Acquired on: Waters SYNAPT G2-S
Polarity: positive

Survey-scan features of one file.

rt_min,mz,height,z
13.73,162.070,2.5e2,-
13.74,484.260,4.7e2,-
13.74,738.584,4.5e2,-
13.74,98.063,4.5e2,-
13.74,747.575,4.4e2,-
13.74,861.598,4.3e2,-
13.74,265.249,4.0e2,-
13.74,722.556,3.5e2,-
13.74,948.419,3.5e2,-
13.74,507.375,3.2e2,-
13.74,591.229,2.8e2,-
13.74,778.258,2.6e2,-
13.75,664.476,6.0e2,-
13.75,419.319,5.5e2,-
13.75,864.724,4.5e2,-
13.75,174.071,3.9e2,-
13.75,706.524,2.6e2,-
13.75,150.081,2.5e2,-
13.76,451.309,5.5e2,-
13.76,301.077,4.8e2,-
13.76,230.135,2.8e2,-
13.76,251.041,2.7e2,-
13.76,203.077,2.4e2,-
13.77,379.320,5.8e2,-
13.77,483.352,4.7e2,-
13.77,886.752,4.6e2,-
13.77,462.423,4.3e2,-
13.77,165.071,4.2e2,-
13.77,181.138,4.1e2,-
13.77,511.407,3.3e2,-
13.77,407.339,3.0e2,-
13.77,467.283,2.9e2,-
13.77,308.206,2.9e2,-
13.77,721.532,2.8e2,-
13.77,192.083,2.6e2,-
13.78,507.454,6.0e2,-
13.78,776.257,4.1e2,-
13.78,133.078,4.0e2,-
13.78,395.297,3.9e2,-
13.78,570.437,3.7e2,-
